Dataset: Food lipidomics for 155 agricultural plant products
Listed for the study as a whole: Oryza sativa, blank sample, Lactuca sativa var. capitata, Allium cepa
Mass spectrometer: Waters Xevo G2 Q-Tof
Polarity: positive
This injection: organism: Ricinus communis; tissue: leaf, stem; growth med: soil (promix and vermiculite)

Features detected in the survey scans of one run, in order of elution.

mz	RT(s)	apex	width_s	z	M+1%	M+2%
690.5068	446	1.1e3	21	-	-	-
799.7402	446	1.1e3	14	-	-	-
948.7660	446	8.5e2	7	-	-	-
894.5475	446	8.3e2	20	-	-	-
786.6021	446	7.2e2	9	1	33	-
912.7429	446	5.9e2	12	-	-	-
937.7671	446	3.5e2	11	-	-	-
840.7800	446	3.2e2	11	-	-	-
271.2425	448	1.8e3	9	-	-	-
109.1018	448	1.7e3	10	-	-	-
137.1324	448	1.7e3	7	-	-	-
381.3535	448	1.5e3	8	-	-	-
599.5593	448	1.4e3	6	-	-	-
299.2726	448	1.3e3	7	-	-	-
393.3518	448	1.1e3	9	-	-	-
688.4846	448	9.8e2	10	-	-	-
325.2922	448	9.5e2	11	-	-	-
407.3669	448	9.4e2	9	-	-	-
287.2742	448	7.8e2	7	-	-	-
543.4902	448	7.6e2	5	1	52	-
423.3961	448	6.0e2	7	-	-	-
712.4888	448	5.3e2	13	-	-	-
201.1655	448	5.2e2	9	-	-	-
397.3860	448	5.1e2	9	-	-	-
830.7285	448	2.9e2	11	-	-	-
217.1989	450	1.6e3	10	-	-	-
123.1180	450	1.4e3	9	-	-	-
444.3714	450	1.2e3	9	-	-	-
175.1496	450	9.4e2	10	-	-	-
241.1936	450	8.4e2	10	-	-	-
119.0854	450	6.8e2	8	-	-	-
814.7675	450	6.4e2	9	-	-	-
173.1332	450	5.2e2	9	-	-	-
778.6944	450	3.0e2	12	-	-	-
714.5033	452	9.4e2	22	-	-	-
125.1090	452	5.6e2	19	-	-	-
756.6971	452	5.2e2	8	-	-	-
428.3836	452	5.1e2	15	-	-	-
704.6353	453	1.9e3	8	-	-	-
705.6365	453	1.7e3	8	1	26	-
761.6031	453	4.7e2	14	-	-	-
139.1226	453	3.9e2	26	-	-	-
844.7340	454	9.6e2	3	-	-	-
893.5552	454	8.4e2	4	-	-	-
718.5306	454	5.0e2	41	-	-	-
835.7666	454	3.4e2	5	-	-	-
765.6283	455	1.5e3	9	-	-	-
391.2814	455	1.5e3	15	-	-	-
444.3765	455	1.5e3	18	-	-	-
758.5758	455	8.5e2	10	-	-	-
747.5769	455	8.4e2	9	-	-	-
745.6619	455	7.0e2	5	-	-	-
149.0235	455	6.8e2	36	-	-	-
754.6987	455	6.1e2	11	-	-	-
821.7214	455	5.4e2	10	-	-	-
301.2140	455	4.4e2	18	-	-	-
128.1071	455	4.1e2	15	-	-	-
764.6888	456	1.8e3	11	-	-	-
1179.7794	456	1.3e3	6	-	-	-
188.9607	456	1.2e3	21	-	-	-
190.9586	456	1.1e3	8	-	-	-
149.9319	456	1.0e3	35	-	-	-
445.3705	456	9.7e2	16	-	-	-
575.4974	456	3.9e2	16	-	-	-
554.4400	457	1.6e3	14	-	-	-
1181.7776	457	1.5e3	4	-	-	-
147.9335	457	1.2e3	18	-	-	-
822.7500	457	6.4e2	10	-	-	-
756.5448	457	5.0e2	28	-	-	-
895.5400	457	4.7e2	14	-	-	-
749.6056	457	4.5e2	12	-	-	-
643.4254	457	4.4e2	8	-	-	-
893.5119	457	3.7e2	8	-	-	-
708.6335	457	3.1e2	7	-	-	-
689.4893	457	3.1e2	22	-	-	-
569.4297	457	3.1e2	12	-	-	-
445.3801	459	1.3e3	11	-	-	-
595.4890	459	1.0e3	8	-	-	-
695.4604	459	5.4e2	11	-	-	-
792.6980	459	5.3e2	12	-	-	-
551.4319	459	5.2e2	12	-	-	-
171.1530	459	4.2e2	33	-	-	-
147.1184	459	3.9e2	15	-	-	-
906.0418	459	2.9e2	18	-	-	-
984.8108	460	1.8e3	10	1	73	-
872.7525	460	1.7e3	6	-	-	-
883.7488	460	1.6e3	10	-	-	-
1544.1913	460	1.3e3	7	1	61	-
924.7607	460	1.0e3	11	-	-	-
163.1496	460	7.6e2	7	-	-	-
111.0926	460	5.9e2	33	-	-	-
890.5470	460	5.4e2	7	-	-	-
876.7974	460	4.4e2	28	-	-	-
1010.8427	462	1.9e3	18	-	-	-
1011.8309	464	1.4e3	10	-	-	-
690.5150	466	9.2e2	31	1	70	-
994.3178	466	7.7e2	8	-	-	-
818.7212	467	1.8e3	8	-	-	-
885.6726	467	1.7e3	6	-	-	-
391.2807	467	1.4e3	25	-	-	-
1052.8585	467	8.1e2	12	-	-	-
996.7820	467	7.7e2	5	-	-	-
191.1812	470	1.6e3	10	-	-	-
716.5273	470	6.9e2	10	-	-	-
231.2185	470	5.1e2	6	-	-	-
954.8174	470	4.6e2	12	-	-	-
444.3819	470	3.7e2	10	-	-	-
121.1014	470	2.9e2	17	-	-	-
149.1327	472	1.7e3	12	-	-	-
391.2860	472	1.6e3	21	-	-	-
690.4918	472	9.2e2	10	-	-	-
189.1665	472	8.5e2	8	-	-	-
245.2252	472	7.9e2	12	-	-	-
135.1171	472	7.6e2	7	-	-	-
716.5182	472	4.8e2	17	-	-	-
758.5575	472	4.6e2	18	-	-	-
795.7290	474	6.2e2	15	-	-	-
301.2194	474	4.1e2	22	-	-	-
673.4748	474	4.0e2	23	-	-	-
782.5792	474	3.9e2	13	-	-	-
688.4777	474	3.0e2	12	-	-	-
718.5184	476	5.7e2	16	-	-	-
760.5745	476	3.7e2	13	-	-	-
1001.8445	478	1.5e3	10	-	-	-
874.7801	478	1.0e3	17	-	-	-
745.5845	478	5.7e2	12	-	-	-
958.8062	478	4.8e2	5	-	-	-
780.5562	478	4.3e2	18	-	-	-
949.7861	478	3.5e2	9	-	-	-
925.7973	479	1.8e3	19	-	-	-
926.7731	479	1.1e3	11	-	-	-
1012.8218	479	7.6e2	18	-	-	-
918.6889	479	6.3e2	10	-	-	-
890.0411	479	4.1e2	9	-	-	-
1013.8449	481	1.3e3	7	-	-	-
953.8109	481	8.7e2	7	-	-	-
1027.8729	481	7.4e2	12	-	-	-
757.5525	481	4.6e2	6	-	-	-
899.0517	481	4.4e2	9	-	-	-
782.5624	481	3.9e2	11	-	-	-
783.7141	482	1.2e3	7	-	-	-
893.5594	482	5.1e2	10	-	-	-
899.5406	482	4.0e2	19	-	-	-
908.8307	483	7.8e2	5	-	-	-
191.1788	483	7.5e2	7	-	-	-
754.7165	483	5.1e2	9	-	-	-
894.5381	483	4.7e2	17	-	-	-
780.6635	484	1.9e3	6	-	-	-
866.8094	484	1.6e3	8	-	-	-
1036.8763	484	1.5e3	5	-	-	-
867.8012	484	1.1e3	5	-	-	-
859.7721	484	9.7e2	10	-	-	-
987.8062	484	6.1e2	9	-	-	-
863.7270	484	4.6e2	9	-	-	-
217.1935	484	4.4e2	7	-	-	-
715.5190	484	3.4e2	8	-	-	-
872.5661	486	1.3e3	13	-	-	-
690.5043	486	8.2e2	23	1	37	-
679.6088	486	5.8e2	9	-	-	-
251.1849	486	5.2e2	7	-	-	-
188.9529	486	4.8e2	8	-	-	-
699.6450	486	3.5e2	7	-	-	-
867.8280	487	4.3e2	8	-	-	-
575.5075	487	3.1e2	6	-	-	-
409.3822	488	1.7e3	9	1	41	-
808.7295	488	1.5e3	10	-	-	-
538.4451	488	7.7e2	5	-	-	-
873.5524	488	7.0e2	7	-	-	-
964.8295	488	5.8e2	14	-	-	-
1069.3462	488	5.6e2	3	1	100	-
279.1615	488	5.6e2	13	-	-	-
953.8277	488	3.1e2	13	-	-	-
1038.8898	488	3.1e2	7	-	-	-
1054.9203	489	1.1e3	6	1	71	-
794.7267	489	9.9e2	15	-	-	-
781.6660	489	6.2e2	10	-	-	-
704.6272	489	5.1e2	5	-	-	-
427.3756	489	4.5e2	17	-	-	-
183.1478	489	4.0e2	11	-	-	-
795.6011	490	1.6e3	6	-	-	-
812.6400	490	9.6e2	6	-	-	-
813.6392	490	8.0e2	5	-	-	-
129.1027	490	7.5e2	6	-	-	-
887.5640	490	3.7e2	7	-	-	-
837.7732	490	2.8e2	7	-	-	-
771.5273	490	6.4e2	8	-	-	-
772.5238	490	5.5e2	4	-	-	-
901.5118	490	5.0e2	7	-	-	-
798.7468	490	3.2e2	5	-	-	-
128.1087	490	2.9e2	8	-	-	-
766.6543	491	9.9e2	15	1	42	-
861.7711	491	8.7e2	6	-	-	-
860.7839	491	8.0e2	4	-	-	-
958.8535	491	6.5e2	11	-	-	-
948.8318	491	5.4e2	3	-	-	-
868.7130	491	3.5e2	8	-	-	-
962.8313	492	1.9e3	4	-	-	-
808.7393	492	1.4e3	5	-	-	-
809.7308	492	8.3e2	11	-	-	-
708.6653	492	8.2e2	7	1	71	-
976.8514	492	7.6e2	10	1	56	-
716.5257	492	6.7e2	6	-	-	-
853.7008	492	6.1e2	4	-	-	-
684.6444	492	5.0e2	7	-	-	-
982.8550	492	4.8e2	7	-	-	-
685.6577	492	3.3e2	11	-	-	-
989.8596	493	1.6e3	6	-	-	-
902.7886	493	1.1e3	7	-	-	-
147.9320	493	1.1e3	16	-	-	-
873.5891	493	8.6e2	8	-	-	-
872.5455	493	8.0e2	5	-	-	-
1297.1127	493	5.0e2	3	-	-	-
918.7951	493	4.9e2	9	-	-	-
886.7831	494	1.9e3	5	-	-	-
537.4474	494	1.8e3	10	-	-	-
171.1506	494	9.7e2	11	-	-	-
893.5464	494	4.0e2	6	-	-	-
942.8132	495	2.0e3	8	1	72	-
928.7820	495	1.2e3	9	1	41	-
1002.8699	495	1.1e3	7	1	57	22
1003.8676	495	8.3e2	5	1	30	-
928.8217	495	7.8e2	9	-	-	-
946.7921	495	7.2e2	4	-	-	-
207.1595	495	6.8e2	4	-	-	-
983.8521	495	4.0e2	7	-	-	-
903.8355	496	4.6e2	7	-	-	-
975.8382	496	4.5e2	6	-	-	-
825.7750	496	4.4e2	9	-	-	-
992.8524	496	3.2e2	6	-	-	-
904.7483	497	1.5e3	4	-	-	-
835.7558	497	1.5e3	9	1	34	-
881.6426	497	1.2e3	7	-	-	-
879.6559	497	8.6e2	8	1	64	-
955.8225	497	7.6e2	8	-	-	-
772.7678	497	6.7e2	7	-	-	-
782.5554	497	6.7e2	5	-	-	-
987.8602	497	4.0e2	9	-	-	-
575.5033	497	4.0e2	8	-	-	-
893.8032	497	3.6e2	6	-	-	-
767.6434	497	3.2e2	14	-	-	-
834.7509	498	1.6e3	8	-	-	-
872.5867	498	1.5e3	6	-	-	-
188.9585	498	1.0e3	9	-	-	-
147.9283	498	9.4e2	5	-	-	-
755.7375	498	7.1e2	7	-	-	-
970.8237	498	5.8e2	10	-	-	-
167.0376	498	5.7e2	9	-	-	-
139.1250	498	5.2e2	18	-	-	-
927.8217	500	1.2e3	8	-	-	-
881.6526	500	1.1e3	3	-	-	-
118.0860	500	3.4e2	6	-	-	-
952.8118	500	2.8e2	8	-	-	-
1014.8667	500	1.1e3	10	-	-	-
983.8682	500	5.1e2	9	-	-	-
111.0916	500	4.9e2	10	-	-	-
1016.8781	500	4.2e2	6	-	-	-
972.8141	500	4.0e2	7	-	-	-
969.8213	501	9.2e2	6	-	-	-
988.8355	501	8.8e2	4	-	-	-
861.7935	501	7.4e2	5	-	-	-
905.7505	501	5.6e2	7	-	-	-
673.6394	501	3.3e2	4	-	-	-
1012.8860	501	3.0e2	4	-	-	-
902.8327	501	9.7e2	3	-	-	-
1015.8563	501	9.4e2	4	-	-	-
714.5029	501	7.5e2	15	-	-	-
919.7202	501	6.9e2	10	-	-	-
1029.8801	501	5.8e2	9	-	-	-
780.5645	501	4.0e2	3	-	-	-
942.8406	502	1.3e3	6	-	-	-
861.7592	502	1.2e3	10	-	-	-
893.5547	502	3.6e2	17	-	-	-
1000.8733	502	3.1e2	8	-	-	-
904.7355	502	1.2e3	5	-	-	-
920.7171	502	8.6e2	7	-	-	-
1028.8937	502	6.8e2	6	-	-	-
966.8201	502	6.0e2	4	-	-	-
973.8239	502	4.8e2	9	-	-	-
1016.8894	502	4.0e2	6	-	-	-
756.5479	502	3.8e2	31	-	-	-
954.8099	503	6.5e2	3	1	67	-
758.5692	503	5.0e2	4	-	-	-
688.4886	503	4.2e2	3	-	-	-
977.8369	503	4.1e2	8	-	-	-
680.6154	503	3.8e2	8	-	-	-
155.1205	503	2.9e2	6	-	-	-
968.8178	504	1.2e3	6	-	-	-
758.5464	504	8.9e2	12	-	-	-
766.6447	504	6.9e2	6	-	-	-
279.1580	504	5.2e2	5	-	-	-
992.8742	504	3.7e2	5	-	-	-
936.7892	504	1.9e3	4	1	63	-
704.6288	504	1.6e3	4	-	-	-
676.5941	504	9.1e2	6	-	-	-
863.7737	504	8.9e2	7	-	-	-
301.2203	504	5.9e2	5	-	-	-
967.8455	504	5.6e2	5	-	-	-
410.3857	504	4.1e2	4	-	-	-
871.5793	505	1.5e3	6	-	-	-
872.5716	505	1.3e3	8	-	-	-
995.8645	505	9.2e2	4	-	-	-
759.5694	505	5.6e2	3	-	-	-
996.8532	505	5.0e2	5	-	-	-
872.7485	505	4.4e2	2	-	-	-
965.8249	505	1.2e3	3	-	-	-
677.6063	505	5.8e2	4	-	-	-
837.7575	505	5.6e2	4	-	-	-
796.7190	505	4.3e2	3	-	-	-
706.6491	505	3.0e2	3	-	-	-
996.8349	505	2.9e2	4	-	-	-
937.8168	506	1.0e3	5	1	64	-
928.8116	506	7.9e2	9	-	-	-
972.8327	506	6.2e2	5	-	-	-
1203.3274	506	4.9e2	3	-	-	-
994.8506	506	1.5e3	5	1	57	-
973.8439	506	7.6e2	3	-	-	-
824.7568	506	7.5e2	3	-	-	-
1036.8972	506	5.0e2	3	-	-	-
796.7484	506	4.2e2	10	-	-	-
865.7832	506	3.7e2	2	-	-	-
950.8331	507	1.6e3	10	-	-	-
864.7979	507	6.8e2	3	-	-	-
690.6063	507	5.0e2	3	-	-	-
873.5511	507	4.9e2	5	-	-	-
128.1097	507	4.7e2	10	-	-	-
427.3794	507	4.5e2	10	-	-	-
914.7962	507	4.1e2	5	-	-	-
1064.8715	507	4.1e2	6	-	-	-
167.0336	507	3.6e2	4	-	-	-
925.6087	507	2.8e2	6	-	-	-
188.9559	507	7.2e2	14	-	-	-
691.6308	507	6.0e2	3	-	-	-
834.7571	507	3.6e2	3	-	-	-
151.1212	507	3.6e2	4	-	-	-
853.7399	508	1.2e3	4	-	-	-
169.1356	508	7.8e2	6	-	-	-
869.6898	508	6.6e2	6	-	-	-
892.7686	508	5.2e2	9	-	-	-
978.8554	508	4.9e2	9	-	-	-
980.8566	508	3.6e2	4	-	-	-
979.8762	508	3.6e2	9	-	-	-
114.0943	508	3.4e2	4	-	-	-
691.5153	508	3.3e2	2	-	-	-
129.1074	508	2.9e2	9	-	-	-
914.8297	508	2.8e2	5	-	-	-
537.4387	508	1.3e3	10	-	-	-
862.7867	508	1.3e3	10	-	-	-
922.8055	508	7.4e2	5	-	-	-
923.8131	508	7.0e2	3	-	-	-
171.1469	508	5.2e2	3	-	-	-
692.5026	508	3.2e2	3	-	-	-
964.8513	509	1.4e3	3	-	-	-
862.7708	509	1.2e3	6	-	-	-
948.7780	509	1.1e3	5	-	-	-
919.8048	509	7.1e2	6	1	49	-
951.8405	509	6.9e2	8	-	-	-
989.7912	509	5.5e2	3	-	-	-
949.7697	509	5.4e2	9	-	-	-
983.8958	509	4.3e2	10	-	-	-
812.7615	509	4.2e2	5	-	-	-
870.6979	510	5.9e2	5	-	-	-
167.0374	510	5.1e2	15	-	-	-
371.3089	510	4.7e2	5	-	-	-
410.3955	510	3.8e2	5	-	-	-
191.1789	510	3.1e2	4	-	-	-
965.8320	510	1.1e3	8	1	80	-
904.8157	510	8.9e2	5	1	67	-
838.7689	510	3.7e2	7	-	-	-
338.3385	510	3.6e2	8	-	-	-
929.7368	510	3.0e2	9	-	-	-
945.8331	511	8.8e2	5	-	-	-
950.8084	511	7.5e2	4	-	-	-
913.8195	511	5.2e2	4	-	-	-
1143.3772	511	5.1e2	6	-	-	-
810.7500	512	1.7e3	15	-	-	-
990.8699	512	1.0e3	14	-	-	-
888.7941	512	9.8e2	8	-	-	-
991.8573	512	8.2e2	4	-	-	-
1004.8715	512	8.0e2	6	1	57	-
992.8740	512	5.3e2	10	-	-	-
824.7881	512	3.8e2	5	-	-	-
1142.3376	512	3.3e2	5	-	-	-
1082.9643	512	2.9e2	7	-	-	-
879.7445	513	1.9e3	8	1	85	-
893.8109	513	9.3e2	6	-	-	-
688.4821	513	4.4e2	10	-	-	-
896.7183	513	4.2e2	7	-	-	-
823.7670	513	3.5e2	7	-	-	-
907.5159	513	2.9e2	6	-	-	-
889.8095	514	1.1e3	5	-	-	-
679.6249	514	7.7e2	8	1	62	-
930.8278	514	7.2e2	10	-	-	-
913.8043	514	7.1e2	8	-	-	-
766.6366	514	6.4e2	5	-	-	-
811.7632	514	6.2e2	13	-	-	-
279.2312	514	5.8e2	6	-	-	-
410.3780	514	4.9e2	8	-	-	-
812.7485	514	4.0e2	2	-	-	-
728.6727	514	3.9e2	3	-	-	-
944.8405	514	1.1e3	13	-	-	-
